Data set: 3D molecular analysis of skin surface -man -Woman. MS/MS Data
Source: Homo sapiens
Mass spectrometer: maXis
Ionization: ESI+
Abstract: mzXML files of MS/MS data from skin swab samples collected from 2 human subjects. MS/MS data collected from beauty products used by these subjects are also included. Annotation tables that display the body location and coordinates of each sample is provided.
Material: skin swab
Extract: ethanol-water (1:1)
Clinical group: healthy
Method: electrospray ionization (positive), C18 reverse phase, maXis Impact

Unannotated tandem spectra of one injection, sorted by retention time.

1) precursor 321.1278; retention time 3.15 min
+++ (above 50% of base peak):
97.074 162.088 220.054 232.108 237.101 241.160 242.092 255.811 305.154 319.113

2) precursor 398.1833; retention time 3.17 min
+++ (above 50% of base peak):
159.091 223.052 233.273 248.141 266.125 334.149 373.300 386.176 386.700 392.925

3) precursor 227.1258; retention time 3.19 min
+++ (above 50% of base peak):
209.155
++ (15-50%):
127.073 184.069 191.143 192.079 198.016 207.100 207.186 208.141 227.129

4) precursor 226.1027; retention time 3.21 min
+++ (above 50% of base peak):
141.092 185.991 226.105
++ (15-50%):
99.048 137.127 147.115 167.136 185.099 206.122 210.159

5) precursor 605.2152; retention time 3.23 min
+++ (above 50% of base peak):
603.201 605.219
++ (15-50%):
366.143
+ (below 15%):
167.066 291.138 315.169 326.164 385.175 403.105 602.986

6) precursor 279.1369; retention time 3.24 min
+++ (above 50% of base peak):
211.085 222.078 225.102 279.138
++ (15-50%):
117.078 141.090 200.078 225.072 250.068 258.088

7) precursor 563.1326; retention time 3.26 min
+++ (above 50% of base peak):
563.132
++ (15-50%):
151.098 177.025 185.104 283.148 343.107 354.180 366.650 482.155 485.267

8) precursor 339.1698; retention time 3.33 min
+++ (above 50% of base peak):
337.105
++ (15-50%):
163.080 181.049 196.848 197.010 279.117 293.994 319.666 337.176 339.173

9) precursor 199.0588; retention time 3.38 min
+++ (above 50% of base peak):
123.049 140.047 155.073 156.073
++ (15-50%):
141.061 155.107 156.965 161.093 179.107 183.087

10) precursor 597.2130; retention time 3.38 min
+++ (above 50% of base peak):
167.073 181.053 255.168 313.109 320.944 323.169 349.113 417.157 435.179 460.141

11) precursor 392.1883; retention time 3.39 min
+++ (above 50% of base peak):
260.148 392.192
++ (15-50%):
167.077 261.155
+ (below 15%):
114.973 178.128 219.093 236.118 321.247 390.396

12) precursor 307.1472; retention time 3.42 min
+++ (above 50% of base peak):
113.041 133.052 168.888 193.054 195.098 196.096 207.049 237.113 252.087 263.133

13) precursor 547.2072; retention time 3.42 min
+++ (above 50% of base peak):
545.198 547.210
++ (15-50%):
132.847 177.224 230.077 332.144 372.170 417.140 464.185 517.484

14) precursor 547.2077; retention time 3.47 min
+++ (above 50% of base peak):
547.215
++ (15-50%):
181.046 207.103 231.071 268.164 307.148 323.053 386.089 405.141 545.195

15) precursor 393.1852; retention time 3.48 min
+++ (above 50% of base peak):
393.187
++ (15-50%):
137.062 260.149 316.899 317.072 333.152 391.166
+ (below 15%):
317.143 383.828 391.198

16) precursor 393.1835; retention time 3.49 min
+++ (above 50% of base peak):
393.186
+ (below 15%):
149.026 167.072 171.070 171.117 177.051 193.137 211.017 375.275 391.235

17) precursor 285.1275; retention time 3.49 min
+++ (above 50% of base peak):
285.127
++ (15-50%):
106.088 130.059 151.071 177.083 178.897 187.075 275.719 283.108 283.163

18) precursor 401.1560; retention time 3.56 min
+++ (above 50% of base peak):
133.861 135.038 172.053 173.078 217.085 221.101 234.104 253.137 260.004 383.150

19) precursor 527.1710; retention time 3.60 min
+++ (above 50% of base peak):
181.052 185.082
++ (15-50%):
199.062 201.056 204.016 337.101 343.099 489.181 516.289 524.284

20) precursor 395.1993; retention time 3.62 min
+++ (above 50% of base peak):
121.024 217.091 243.092 245.045 276.940 283.111 329.956 330.686 340.132 393.215

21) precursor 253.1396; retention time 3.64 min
+++ (above 50% of base peak):
253.142
++ (15-50%):
215.072
+ (below 15%):
131.089 153.096 155.105 207.094 214.078 231.038 231.098 235.128

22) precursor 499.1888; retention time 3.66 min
+++ (above 50% of base peak):
499.195
+ (below 15%):
151.051 181.076 211.092 262.946 313.090 372.094 382.197 477.199 497.180

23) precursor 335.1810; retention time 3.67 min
+++ (above 50% of base peak):
335.183
++ (15-50%):
91.124 151.032 193.918 217.156 231.190 258.834 283.209 299.187 333.169

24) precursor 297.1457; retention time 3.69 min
+++ (above 50% of base peak):
115.059 133.067 219.075 295.155
++ (15-50%):
225.093 232.945 237.086 238.095 251.108 257.082

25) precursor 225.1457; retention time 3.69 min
+++ (above 50% of base peak):
225.145
++ (15-50%):
123.080 157.974 166.050 207.063 207.135 207.164 223.064 223.094 223.133

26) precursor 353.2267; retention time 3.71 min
+++ (above 50% of base peak):
353.229
++ (15-50%):
351.182 351.197 351.211
+ (below 15%):
135.080 175.838 183.063 219.924 335.221 348.203

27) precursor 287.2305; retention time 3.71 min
+++ (above 50% of base peak):
184.170
++ (15-50%):
183.128 221.193 253.087 267.168 270.107 276.044 287.229
+ (below 15%):
185.174 227.209

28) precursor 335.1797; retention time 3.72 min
+++ (above 50% of base peak):
145.082 151.118 185.056 205.132 271.132 295.057 333.139 333.171 333.218 335.182

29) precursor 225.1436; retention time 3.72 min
+++ (above 50% of base peak):
225.146
++ (15-50%):
123.089 137.095 141.964 186.945 205.135 207.146 209.007 209.155 223.133

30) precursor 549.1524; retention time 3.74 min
+++ (above 50% of base peak):
337.103 339.180 547.160
++ (15-50%):
281.143 335.205 338.108 343.144 447.801 462.218 546.662

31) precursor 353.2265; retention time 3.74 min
+++ (above 50% of base peak):
351.177 353.230
++ (15-50%):
178.995 228.071 262.091 265.015 317.179 337.219 351.216 351.665

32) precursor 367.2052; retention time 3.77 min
+++ (above 50% of base peak):
365.136
++ (15-50%):
142.077 205.143 239.152 263.062 264.118 265.145 356.113 365.191 367.210

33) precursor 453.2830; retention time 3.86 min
+++ (above 50% of base peak):
451.265 453.284
++ (15-50%):
107.968 243.021 249.135 251.159 334.673 434.257 435.259 451.219

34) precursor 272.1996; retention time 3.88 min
+++ (above 50% of base peak):
272.203
++ (15-50%):
120.054 163.154 171.080 172.076 213.128 216.145 225.060 233.085 251.083

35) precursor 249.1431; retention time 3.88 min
+++ (above 50% of base peak):
108.080 124.991 135.055 166.928 170.113 178.011 190.093 224.109 229.079 247.136

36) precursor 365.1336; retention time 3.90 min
+++ (above 50% of base peak):
365.136
+ (below 15%):
185.094 225.108 253.162 265.149 271.187 289.178 292.164 293.131 363.296

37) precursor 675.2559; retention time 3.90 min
+++ (above 50% of base peak):
151.040 313.089
++ (15-50%):
175.060 181.053 267.177 326.128 337.194 343.117 351.204 563.316

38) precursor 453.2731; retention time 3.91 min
+++ (above 50% of base peak):
451.263
++ (15-50%):
174.074 214.174 251.099 293.213 307.098 320.157 380.122 436.015 451.224

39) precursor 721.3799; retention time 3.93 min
+++ (above 50% of base peak):
244.112 344.118 405.199 443.252 447.136 481.090 597.170 654.560 707.175 719.230

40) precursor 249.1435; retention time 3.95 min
+++ (above 50% of base peak):
249.145
++ (15-50%):
113.962 135.056 176.073 183.133 185.105 228.092 229.067 233.070 247.133

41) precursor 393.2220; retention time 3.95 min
+++ (above 50% of base peak):
391.173 393.225
++ (15-50%):
93.089 111.007 183.101 184.134 199.162 207.029 291.023 391.210

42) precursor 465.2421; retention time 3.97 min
+++ (above 50% of base peak):
147.110 189.062 264.125 265.144 308.131 373.103 385.109 391.218 419.272 450.238

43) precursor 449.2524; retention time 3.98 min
+++ (above 50% of base peak):
179.019 179.080 187.111 221.118 249.154 351.128 390.179 431.244 434.262 449.255

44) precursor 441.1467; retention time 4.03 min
+++ (above 50% of base peak):
439.237 441.147
++ (15-50%):
191.000 195.098 370.291 387.162 389.331 401.162 424.198 439.252

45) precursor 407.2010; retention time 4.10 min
+++ (above 50% of base peak):
407.203
++ (15-50%):
225.096 251.131 252.137 278.346 308.090 312.226 373.240 395.149 405.240

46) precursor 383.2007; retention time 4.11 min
+++ (above 50% of base peak):
123.040 201.090 381.187 381.229 383.205
++ (15-50%):
163.077 225.102 245.148 291.158 309.142

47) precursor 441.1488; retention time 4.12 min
+++ (above 50% of base peak):
441.147
++ (15-50%):
291.128 293.155 305.197 308.121 333.211 371.095 409.121 417.456 439.223

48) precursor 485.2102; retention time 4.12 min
+++ (above 50% of base peak):
243.183 442.153 485.214
++ (15-50%):
223.117 229.118 231.056 238.122 377.159 469.262 474.198

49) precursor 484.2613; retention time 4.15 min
+++ (above 50% of base peak):
155.097 232.132 266.166 287.134 375.884 443.154 462.265 465.275 480.809 482.189

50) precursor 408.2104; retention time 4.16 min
+++ (above 50% of base peak):
109.023 135.086 208.155 234.152 237.177 324.171 373.249 389.476 394.702 394.931

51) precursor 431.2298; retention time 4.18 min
+++ (above 50% of base peak):
190.082 263.133 273.088 298.008 342.109 357.113 359.913 409.243 429.218 431.231

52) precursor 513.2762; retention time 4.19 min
+++ (above 50% of base peak):
76.091 259.106 340.109 461.512 473.185 506.245 511.238 511.277 511.308 513.277

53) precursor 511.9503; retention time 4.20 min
+++ (above 50% of base peak):
166.085 209.099 221.148 242.913 309.146 362.172 379.117 495.156 509.263 509.294

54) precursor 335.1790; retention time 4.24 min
+++ (above 50% of base peak):
82.909 145.058 188.120 213.051 231.132 231.904 235.171 298.870 333.199
++ (15-50%):
319.146

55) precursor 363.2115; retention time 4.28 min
+++ (above 50% of base peak):
182.100 218.154 227.894 253.799 287.158 309.243 332.684 333.171 361.158 361.187

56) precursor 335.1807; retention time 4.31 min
+++ (above 50% of base peak):
335.181
++ (15-50%):
101.059 167.066 173.195 209.078 271.905 333.165
+ (below 15%):
172.858 184.074 203.104

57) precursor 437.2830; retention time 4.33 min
+++ (above 50% of base peak):
435.267 437.282
++ (15-50%):
104.115 116.028 147.074 199.841 252.156 254.917 275.145 386.180

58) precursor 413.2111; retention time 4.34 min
+++ (above 50% of base peak):
413.213
++ (15-50%):
135.112 160.992 245.133 264.054 293.220 358.246 367.050 367.226 385.089

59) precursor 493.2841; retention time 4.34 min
+++ (above 50% of base peak):
475.237 491.268
++ (15-50%):
153.057 253.143 265.143 321.208 333.164 381.186 463.284 491.169

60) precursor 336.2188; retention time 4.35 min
+++ (above 50% of base peak):
213.098 225.069 227.089 241.163 336.222
++ (15-50%):
192.005 263.207 277.191 293.070 303.076

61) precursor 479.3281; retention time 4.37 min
+++ (above 50% of base peak):
251.162
++ (15-50%):
109.109 195.098 252.170 337.114 375.225 442.293 449.222 476.260
+ (below 15%):
249.144

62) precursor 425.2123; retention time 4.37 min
+++ (above 50% of base peak):
423.200 423.235 425.218
++ (15-50%):
113.092 120.104 189.000 263.072 291.203 402.155 423.153

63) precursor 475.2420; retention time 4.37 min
+++ (above 50% of base peak):
126.084 144.056 249.100 251.159 265.155 268.067 357.072 415.029 473.316 475.239

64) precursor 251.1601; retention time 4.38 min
+++ (above 50% of base peak):
251.163
+ (below 15%):
123.049 123.894 142.016 191.110 233.149 242.290 248.802 249.105 249.144

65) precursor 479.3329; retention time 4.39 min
+++ (above 50% of base peak):
251.160
++ (15-50%):
121.070 151.081 180.091 252.164 285.067 351.143 423.669 424.099 438.662

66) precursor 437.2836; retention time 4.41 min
+++ (above 50% of base peak):
435.267 437.288
++ (15-50%):
104.064 147.050 206.065 225.278 226.948 261.115 345.167 435.113

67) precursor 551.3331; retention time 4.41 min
+++ (above 50% of base peak):
124.071 156.004 234.107 275.762 308.163 474.129 476.486 510.126 537.375 549.286

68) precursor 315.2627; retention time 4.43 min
+++ (above 50% of base peak):
212.200
++ (15-50%):
90.928 136.878 155.117 161.030 181.000 271.207 283.165 293.073 295.121

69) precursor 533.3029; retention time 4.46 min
+++ (above 50% of base peak):
116.070 137.053 233.118 249.046 305.176 316.078 350.252 449.246 477.274 533.297

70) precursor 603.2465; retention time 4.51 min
+++ (above 50% of base peak):
365.138
++ (15-50%):
183.050 261.116 293.183 363.180 366.140 369.177 599.814 600.335 601.301

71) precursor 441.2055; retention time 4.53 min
+++ (above 50% of base peak):
441.208
+ (below 15%):
125.942 206.084 261.047 279.050 323.673 364.142 366.859 431.231 439.182

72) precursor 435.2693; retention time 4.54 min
+++ (above 50% of base peak):
435.268
++ (15-50%):
77.938 229.136 231.898 291.127 300.134 335.198 341.744 372.150 373.141

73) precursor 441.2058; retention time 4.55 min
+++ (above 50% of base peak):
441.211
++ (15-50%):
279.163
+ (below 15%):
109.102 121.000 261.107 287.127 302.245 319.277 405.277 439.256

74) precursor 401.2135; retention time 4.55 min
+++ (above 50% of base peak):
160.997 171.116 189.105 257.123 287.137 313.098 345.211 367.237 399.208 399.308

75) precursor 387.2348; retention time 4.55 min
+++ (above 50% of base peak):
387.236
++ (15-50%):
149.101 151.120 191.087 279.103 316.194 367.225 368.217 370.080 385.350

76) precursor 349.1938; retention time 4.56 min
+++ (above 50% of base peak):
349.196
++ (15-50%):
209.118 248.208
+ (below 15%):
221.109 255.177 261.105 277.211 293.223 318.119 333.202

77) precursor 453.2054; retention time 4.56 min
+++ (above 50% of base peak):
451.268
++ (15-50%):
129.016 177.088 181.123 197.015 261.112 315.130 381.974 395.279 453.205

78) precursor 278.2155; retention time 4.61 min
+++ (above 50% of base peak):
124.991 151.071 158.966 199.054 203.831 217.167 233.155 243.214 255.982 260.132

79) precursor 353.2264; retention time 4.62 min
+++ (above 50% of base peak):
111.046 121.077 155.103 185.012 267.103 303.322 313.134 313.187 337.227 351.217

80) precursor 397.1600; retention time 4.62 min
+++ (above 50% of base peak):
177.059 191.107 245.134 287.128 289.124 369.113 378.680 390.192 395.245 395.286

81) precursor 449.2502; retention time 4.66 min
+++ (above 50% of base peak):
121.098 133.099 159.084 233.151 293.141 363.998 373.165 406.079 433.254 447.226

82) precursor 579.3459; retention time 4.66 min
+++ (above 50% of base peak):
338.110 577.327 579.354
++ (15-50%):
109.067 331.182 385.057 388.074 533.782 562.828 577.151

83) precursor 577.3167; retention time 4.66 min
+++ (above 50% of base peak):
337.100 577.315
++ (15-50%):
204.092 251.060 261.115 365.140 396.249 466.223 558.220 575.316

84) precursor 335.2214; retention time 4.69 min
+++ (above 50% of base peak):
153.057 209.087 273.874 289.154 303.165 313.196 317.171 333.194 335.217
++ (15-50%):
178.093

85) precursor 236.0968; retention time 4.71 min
+++ (above 50% of base peak):
125.062 125.097 157.099 163.076 172.978 178.133 197.015 216.156 227.089 236.099

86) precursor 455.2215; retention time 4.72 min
+++ (above 50% of base peak):
455.225
+ (below 15%):
157.052 199.141 361.190 369.032 371.199 374.158 416.770 452.293 453.274

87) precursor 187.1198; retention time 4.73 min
+++ (above 50% of base peak):
187.121
++ (15-50%):
159.044 161.969 169.984

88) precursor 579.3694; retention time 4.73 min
+++ (above 50% of base peak):
577.327
++ (15-50%):
163.044 213.124 259.084 267.028 363.209 401.218 440.218 559.261 563.311

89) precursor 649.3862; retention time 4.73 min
+++ (above 50% of base peak):
237.174 337.106 515.024 587.183
++ (15-50%):
169.121 181.054 393.229 581.832 607.251 647.444

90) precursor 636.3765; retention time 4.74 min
+++ (above 50% of base peak):
237.184 366.159 394.232 395.181 397.284 433.098 481.902 589.229 619.415 633.362

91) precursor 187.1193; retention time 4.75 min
+++ (above 50% of base peak):
123.111 125.990 143.953 149.133 152.015 163.118 185.104

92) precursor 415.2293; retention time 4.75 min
+++ (above 50% of base peak):
415.232
++ (15-50%):
143.858 163.083 167.067 221.080 227.125 314.834 321.116 381.101 413.183

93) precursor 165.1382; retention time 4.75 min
+++ (above 50% of base peak):
138.127
++ (15-50%):
96.078 105.035 108.055 111.118 122.080 132.069 136.125 145.004 165.141

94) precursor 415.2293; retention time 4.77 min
+++ (above 50% of base peak):
415.232
++ (15-50%):
388.680 413.242
+ (below 15%):
109.030 125.833 167.067 189.118 227.133 287.084 301.126

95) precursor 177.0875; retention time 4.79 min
+++ (above 50% of base peak):
177.085
++ (15-50%):
88.025 107.046 107.964 109.109 125.004 135.086 147.151 148.092 156.967

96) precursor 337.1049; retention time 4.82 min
+++ (above 50% of base peak):
337.106
++ (15-50%):
335.182
+ (below 15%):
147.050 149.101 193.165 211.098 237.223 270.107 278.044 335.222

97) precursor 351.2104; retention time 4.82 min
+++ (above 50% of base peak):
351.214
++ (15-50%):
101.853 138.106 197.021 215.090 239.131 260.087 269.074 290.096 349.201

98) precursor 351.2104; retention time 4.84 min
+++ (above 50% of base peak):
351.215
++ (15-50%):
197.804 349.198
+ (below 15%):
77.078 134.969 182.090 196.072 197.027 197.119 335.252

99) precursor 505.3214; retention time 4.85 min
+++ (above 50% of base peak):
503.292
++ (15-50%):
207.138 232.183 250.176 265.148 303.156 395.147 487.304 499.226 502.772

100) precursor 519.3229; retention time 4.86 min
+++ (above 50% of base peak):
167.108 245.763 251.149 393.229 517.310
++ (15-50%):
261.074 307.154 382.108 459.288 516.299

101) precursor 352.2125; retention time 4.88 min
+++ (above 50% of base peak):
143.092 238.107 280.996 291.148 322.036 333.196 352.212
++ (15-50%):
155.107 315.243 337.205

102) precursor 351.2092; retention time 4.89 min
+++ (above 50% of base peak):
349.183 349.196 351.213
++ (15-50%):
217.117 237.149 251.120 281.707 293.172 314.996 337.120

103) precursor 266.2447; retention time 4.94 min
+++ (above 50% of base peak):
109.084 134.094 135.056 152.076 163.146 226.145 227.969 250.188 251.209 266.248

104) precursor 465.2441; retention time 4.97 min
+++ (above 50% of base peak):
463.261 465.241
++ (15-50%):
283.162 322.126 353.175 354.249 376.078 411.117 413.202 454.077

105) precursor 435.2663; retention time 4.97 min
+++ (above 50% of base peak):
435.272
++ (15-50%):
177.059 233.076 293.149 390.235 417.275 433.239
+ (below 15%):
237.110 279.154 321.130

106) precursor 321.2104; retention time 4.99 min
+++ (above 50% of base peak):
321.210
++ (15-50%):
108.996 205.157 248.005 281.276 296.069 305.176 306.136 312.117 319.149

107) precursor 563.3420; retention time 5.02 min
+++ (above 50% of base peak):
205.126 217.117 323.137 335.223 365.206 385.671 446.243 548.408 561.334 563.347

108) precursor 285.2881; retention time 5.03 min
+++ (above 50% of base peak):
123.047 240.240 267.194 285.290
++ (15-50%):
124.931 163.154 215.198 219.175 233.109 283.148

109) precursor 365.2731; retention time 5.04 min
+++ (above 50% of base peak):
209.153 221.148 253.147 279.254 283.326 301.246 309.184 319.121 329.245 336.215

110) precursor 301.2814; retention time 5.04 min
+++ (above 50% of base peak):
240.234
++ (15-50%):
124.016 175.076 183.181 189.086 223.897 241.238 265.083 276.255 299.179

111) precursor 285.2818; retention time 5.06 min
+++ (above 50% of base peak):
153.121 191.077 228.104 240.240 251.206 257.111 264.164 269.198 283.125 283.165

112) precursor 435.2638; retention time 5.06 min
+++ (above 50% of base peak):
433.262 435.266
++ (15-50%):
133.070 195.145 227.128 272.165 319.194 366.132 419.448 421.195

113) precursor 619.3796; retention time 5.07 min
+++ (above 50% of base peak):
619.383
++ (15-50%):
123.087 266.154 275.148 275.171 283.159 353.098 551.330 563.175 617.366

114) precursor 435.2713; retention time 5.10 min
+++ (above 50% of base peak):
435.273
++ (15-50%):
129.080 203.124 203.999 205.066 405.852 415.690 417.263 433.235 433.264

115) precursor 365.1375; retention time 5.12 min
+++ (above 50% of base peak):
365.134
+ (below 15%):
183.031 250.153 263.145 265.148 329.085 331.197 358.212 359.675 362.208

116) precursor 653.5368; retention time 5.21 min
+++ (above 50% of base peak):
337.103 338.268 651.361
++ (15-50%):
271.145 274.102 363.228 365.147 388.330 407.212 488.565

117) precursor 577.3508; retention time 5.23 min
+++ (above 50% of base peak):
163.075 191.104 196.189 267.155 277.185 422.253 459.270 575.311 575.340 575.813

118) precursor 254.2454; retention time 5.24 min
+++ (above 50% of base peak):
254.248
++ (15-50%):
109.071 123.122 145.104 193.937
+ (below 15%):
121.105 143.114 177.123 177.171 224.234
